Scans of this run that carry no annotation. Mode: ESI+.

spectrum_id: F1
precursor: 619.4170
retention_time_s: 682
mz: [105.075,113.065,220.155,268.101,303.946,346.821,347.263,348.292,361.206,364.256,408.258,421.333,433.930,499.323,519.421,559.377,560.449,601.535]
intensity: [282,306,282,529,318,294,376,576,329,306,906,647,341,294,506,353,1000,459]

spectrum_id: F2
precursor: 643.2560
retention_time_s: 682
mz: [135.027,135.079,135.084,265.149,295.134,295.145,296.124,316.278,345.184,365.238,405.190,446.836,532.772,546.616,549.222,549.252,585.468,643.248]
intensity: [186,671,912,149,1000,283,193,219,558,284,428,167,149,149,358,335,154,181]

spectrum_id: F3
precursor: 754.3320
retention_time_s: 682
mz: [135.078,136.080,199.116,295.147,389.176,389.187,419.290,493.164,494.176,549.224,550.222,550.243,563.295,643.277,644.272,693.898,736.491,754.338]
intensity: [106,99,114,104,114,174,99,106,109,1000,203,104,78,486,213,367,125,241]

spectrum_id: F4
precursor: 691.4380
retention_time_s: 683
mz: [232.771,265.215,321.182,335.161,421.316,463.343,489.381,531.844,551.498,557.491,561.007,603.434,610.767,614.876,631.484,634.449,661.331,691.431]
intensity: [323,233,448,167,191,149,155,173,377,329,269,311,173,149,179,209,215,1000]

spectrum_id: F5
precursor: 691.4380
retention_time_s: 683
mz: [119.089,123.089,133.093,153.056,166.123,279.168,386.266,451.199,466.271,502.161,503.464,550.494,551.449,551.507,607.124,618.274,631.467,691.435]
intensity: [148,216,148,148,193,176,187,210,204,159,153,363,199,811,284,159,233,1000]

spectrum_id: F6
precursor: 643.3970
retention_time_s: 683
mz: [133.084,147.064,191.093,227.026,253.096,270.249,272.155,283.175,385.190,404.884,407.228,410.320,466.766,543.282,562.352,570.344,602.406,621.380]
intensity: [333,347,528,361,417,542,333,625,1000,333,361,570,389,417,347,361,431,597]

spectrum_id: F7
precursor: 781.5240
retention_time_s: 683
mz: [195.029,196.101,275.129,275.165,340.152,350.242,416.103,419.380,420.335,525.306,536.432,581.301,588.317,614.445,633.002,691.175,707.904,767.824]
intensity: [532,532,639,426,511,511,1000,915,596,553,532,447,447,830,426,426,426,447]

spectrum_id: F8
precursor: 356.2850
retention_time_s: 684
mz: [93.073,95.092,99.970,109.105,167.891,170.117,171.089,181.955,189.019,193.085,195.089,204.170,205.104,256.875,275.992,283.155,283.223,329.157]
intensity: [316,1000,263,329,500,276,382,263,263,289,289,289,316,526,316,342,289,592]

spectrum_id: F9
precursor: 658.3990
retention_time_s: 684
mz: [133.086,138.126,163.122,203.017,233.171,328.150,337.136,345.322,353.214,419.316,469.345,555.567,573.032,575.325,599.398,603.338,640.443,641.439]
intensity: [343,329,371,357,471,343,386,371,414,329,343,1000,343,514,343,543,343,386]

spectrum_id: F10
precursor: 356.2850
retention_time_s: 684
mz: [81.074,90.053,97.071,99.971,109.097,109.104,116.060,145.094,151.077,160.061,165.881,167.888,215.143,228.867,241.201,260.163,264.108,356.281]
intensity: [529,343,329,286,300,286,271,386,271,329,357,343,414,286,1000,314,300,509]

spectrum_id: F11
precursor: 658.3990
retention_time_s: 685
mz: [133.089,184.072,184.080,279.135,329.098,344.252,381.177,393.281,442.338,445.333,476.306,478.443,506.380,507.105,561.381,617.957,623.355,640.520]
intensity: [406,523,846,594,438,406,406,406,547,672,438,453,719,1000,406,453,672,422]

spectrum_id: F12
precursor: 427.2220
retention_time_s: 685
mz: [109.105,119.093,127.037,153.093,153.131,167.103,184.069,238.160,268.131,287.126,301.169,313.098,315.121,316.111,316.127,385.187,386.276,410.317]
intensity: [139,192,106,200,117,166,90,113,106,106,162,147,1000,245,226,189,143,124]

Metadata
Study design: Root exudates of about 19 cover crop species were profiled by untapped LC-MS/MS in data-dependent acquisition mode. Each species has about three replicates, alongside pooled QC and blank samples. The design supports comparing exudate profiles between species.
Preparation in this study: Root exudates analyzed by UPLC coupled to Xevo G2-XS Q-TOF mass spectrometer in fast DDA mode.
Run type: pooled QC
Project: CoverCrop RootExudates LCMS/MS DDA
Keywords: cover crops
Accession: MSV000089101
